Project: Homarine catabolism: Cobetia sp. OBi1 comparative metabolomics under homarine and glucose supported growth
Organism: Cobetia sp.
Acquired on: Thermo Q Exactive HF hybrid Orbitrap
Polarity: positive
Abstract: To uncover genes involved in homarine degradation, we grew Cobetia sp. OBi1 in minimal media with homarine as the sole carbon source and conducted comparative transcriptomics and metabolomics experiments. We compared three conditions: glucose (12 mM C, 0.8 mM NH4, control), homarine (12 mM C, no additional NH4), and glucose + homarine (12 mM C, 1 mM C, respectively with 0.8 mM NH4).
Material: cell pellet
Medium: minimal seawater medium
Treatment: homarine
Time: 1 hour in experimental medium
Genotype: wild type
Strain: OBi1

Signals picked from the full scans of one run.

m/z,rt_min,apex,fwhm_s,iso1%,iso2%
102.092,0.08,8.6e5,5,-,-
61.040,0.08,7.7e5,4,-,-
110.061,0.08,7.1e5,3,-,-
228.069,0.08,5.7e5,3,-,-
89.035,0.08,3.9e5,4,-,-
149.024,0.08,2.8e5,3,-,-
212.074,0.08,2.7e5,5,-,-
84.045,0.08,1.9e5,3,-,-
99.056,0.08,1.3e5,6,-,-
113.108,0.10,1.1e8,3,6,-
111.092,0.10,1.1e8,3,-,-
74.097,0.10,9.4e7,3,5,-
72.081,0.10,6.7e7,4,5,-
115.123,0.10,4.9e7,3,-,-
139.123,0.10,4.5e7,3,8,-
157.134,0.10,3.3e7,3,-,-
96.081,0.10,2.1e7,3,-,-
88.076,0.10,2.0e7,3,4,-
114.092,0.10,1.2e7,3,7,-
132.102,0.10,1.2e7,3,6,-
214.090,0.10,9.9e6,5,11,4
112.076,0.10,9.8e6,3,7,-
184.181,0.10,8.9e6,3,-,-
116.107,0.10,8.1e6,3,-,-
98.097,0.10,8.1e6,3,-,-
141.139,0.10,7.5e6,3,-,-
159.149,0.10,5.9e6,3,-,-
100.113,0.10,5.1e6,3,6,-
87.092,0.10,5.0e6,7,4,-
158.165,0.10,4.6e6,3,-,-
70.066,0.10,4.4e6,3,3,-
131.118,0.10,3.6e6,9,6,-
210.197,0.10,3.4e6,3,-,-
130.087,0.10,2.9e6,3,-,-
102.128,0.10,2.4e6,3,9,-
156.150,0.10,2.2e6,3,-,-
97.077,0.10,2.1e6,3,5,-
140.107,0.10,1.9e6,3,-,-
167.155,0.10,1.7e6,3,-,-
60.045,0.10,1.5e6,5,8,-
158.118,0.10,1.4e6,3,-,-
231.117,0.10,1.3e6,5,13,-
144.138,0.10,9.6e5,3,-,-
86.061,0.10,9.3e5,5,-,-
100.076,0.10,8.0e5,15,-,-
155.118,0.10,5.1e5,4,-,-
80.050,0.10,5.0e5,8,6,-
154.134,0.10,5.0e5,3,-,-
90.092,0.10,5.0e5,3,-,-
95.050,0.10,4.8e5,4,-,-
142.123,0.10,4.5e5,3,-,-
137.108,0.10,3.8e5,4,-,-
86.097,0.10,3.8e5,4,-,-
75.094,0.10,3.3e5,3,-,-
145.097,0.10,3.2e5,3,-,-
138.055,0.10,3.2e5,4,-,-
126.128,0.10,3.1e5,3,-,-
129.102,0.10,2.7e5,3,-,-
73.078,0.10,2.5e5,3,-,-
109.077,0.10,2.4e5,3,-,-
84.081,0.10,2.3e5,4,-,-
127.123,0.10,2.2e5,4,-,-
172.097,0.10,1.9e5,3,-,-
122.097,0.10,1.8e5,134,-,-
172.145,0.10,1.7e5,3,-,-
118.123,0.10,1.7e5,4,-,-
119.069,0.10,1.5e5,5,-,-
71.050,0.10,1.0e5,4,-,-
143.118,0.10,1.0e5,4,-,-
73.040,0.10,9.3e4,6,-,-
94.066,0.12,1.0e6,10,6,-
259.148,0.12,9.1e5,4,15,5
89.108,0.12,4.4e5,87,-,-
125.108,0.12,4.0e5,4,-,-
99.092,0.12,3.3e5,4,-,-
128.954,0.12,3.1e5,4,-,-
128.144,0.12,2.3e5,4,-,-
180.109,0.12,1.4e5,4,-,-
117.114,0.12,1.4e5,3,-,-
117.139,0.12,1.3e5,7,-,-
171.149,0.12,1.3e5,38,-,-
397.167,0.12,1.0e5,5,-,-
68.050,0.12,9.7e4,4,-,-
149.014,0.13,2.5e5,24,-,-
164.921,0.13,1.4e5,3,-,-
163.133,0.13,1.4e5,36,-,-
142.939,0.13,1.1e5,5,-,-
85.077,0.15,9.5e5,9,-,-
284.197,0.16,3.1e5,21,16,-
194.085,0.16,2.3e5,23,9,-
324.077,0.16,2.3e5,9,-,-
339.265,0.16,1.6e5,20,28,-
383.400,0.16,1.0e5,8,-,-
296.046,0.18,3.5e6,52,4,-
341.104,0.18,8.9e5,42,8,-
269.035,0.18,2.6e5,69,-,-
144.077,0.18,1.2e5,259,-,-
354.099,0.28,1.9e5,90,8,-
309.041,0.29,4.2e5,92,5,-
74.061,0.53,1.3e5,44,-,-
265.004,0.60,2.0e5,306,-,-
112.062,0.99,1.2e5,16,-,-
214.090,1.01,1.6e6,29,10,4
231.116,1.01,2.8e5,26,12,4
259.148,1.01,9.9e4,26,-,-
752.545,1.38,1.9e5,6,46,13
690.508,1.43,1.8e5,7,43,16
730.539,1.43,1.5e5,7,47,19
716.523,1.43,1.1e5,8,45,-
704.523,1.43,1.1e5,9,42,12
460.270,1.54,3.5e5,12,31,5
415.212,1.54,1.4e5,13,32,-
473.265,1.54,1.3e5,10,32,-
432.239,1.58,4.4e5,13,26,4
404.207,1.60,1.5e5,13,29,-
322.186,1.77,4.1e5,7,16,-
294.155,1.77,1.5e5,7,12,-
244.191,1.82,2.7e5,7,14,-
226.180,1.82,2.2e5,8,16,-
289.249,1.82,1.7e5,7,16,-
85.077,1.82,1.4e5,219,-,-
302.197,1.92,1.5e5,8,16,-
344.228,1.95,1.2e5,9,20,-
321.148,1.99,3.3e5,9,15,5
191.085,1.99,2.6e5,9,7,4
366.206,1.99,1.4e5,9,18,-
300.202,1.99,1.1e5,7,15,8
239.149,2.05,1.5e5,8,11,-
256.176,2.07,9.6e4,8,-,-
195.123,2.18,5.6e5,6,8,-
212.150,2.18,1.1e5,6,-,-
202.180,2.26,2.8e5,6,11,-
239.139,2.26,2.7e5,8,14,-
151.097,2.28,5.4e5,4,6,3
654.268,2.28,4.4e5,6,33,7
168.123,2.28,3.6e5,4,-,-
314.185,2.28,2.4e5,5,-,-
359.243,2.28,2.2e5,5,-,-
135.097,2.28,1.4e5,5,-,-
170.118,2.28,1.2e5,5,-,-
360.249,2.28,9.4e4,4,20,-
188.128,2.28,9.4e4,4,-,-
192.096,2.28,9.4e4,5,-,-
196.155,2.28,9.3e4,3,-,-
124.087,2.30,2.1e5,6,-,-
190.108,2.30,1.7e5,135,10,-
625.314,2.30,1.5e5,20,35,-
104.071,2.31,1.4e6,230,4,-
171.113,2.31,7.9e5,244,-,-
106.087,2.37,1.6e5,245,5,-
125.071,2.37,1.5e5,15,-,-
212.095,2.38,1.9e6,309,7,-
234.077,2.40,2.2e5,163,-,-
225.208,2.40,9.3e4,41,14,-
144.982,2.49,1.8e6,243,4,45
233.915,2.49,2.1e5,115,8,94
355.935,2.49,1.1e5,242,-,-
112.062,2.52,9.4e4,17,-,-
353.937,2.69,2.5e5,243,-,-
367.095,2.71,2.6e5,154,-,-
123.056,2.71,1.9e5,21,8,-
167.093,2.96,2.2e5,31,-,-
74.061,3.25,2.7e5,23,-,-
112.062,3.34,1.6e5,14,-,-
154.077,3.40,9.5e4,22,-,-
171.085,3.45,2.2e6,21,7,1
153.074,3.45,1.1e6,22,-,-
124.040,3.55,1.0e6,37,6,-
172.091,3.55,1.0e5,16,7,-
170.081,3.59,6.8e5,14,-,-
152.071,3.59,9.6e4,14,-,-
252.109,3.60,4.4e5,29,12,-
136.062,3.64,1.9e5,30,-,-
150.113,3.74,2.8e5,16,8,-
321.166,3.76,9.5e4,42,17,-
276.108,3.81,1.2e5,47,-,-
230.248,3.88,1.2e5,24,13,-
181.128,3.88,1.1e5,8,9,-
191.049,4.05,2.2e5,48,7,5
71.061,4.37,1.9e5,34,-,-
452.851,4.38,7.3e5,12,-,-
162.973,4.38,3.4e5,14,-,-
383.153,4.38,2.2e5,38,15,4
307.912,4.38,1.8e5,13,-,-
505.878,4.38,1.0e5,16,-,-
742.729,4.40,2.1e5,12,-,-
112.062,4.40,1.7e5,14,-,-
276.196,4.40,1.2e5,306,-,-
250.988,4.58,1.2e6,307,-,-
141.114,4.58,1.1e5,27,-,-
268.104,4.65,8.4e6,29,11,1
273.089,4.65,1.7e6,29,-,-
141.047,4.65,2.6e5,29,-,-
274.093,4.75,1.9e5,28,-,-
220.118,4.76,2.7e5,64,-,-
268.015,4.78,1.9e5,220,-,-
136.062,4.80,3.4e7,23,6,-
137.059,4.80,6.2e5,23,6,-
119.036,4.80,1.8e5,23,5,-
292.015,4.80,1.6e5,212,-,-
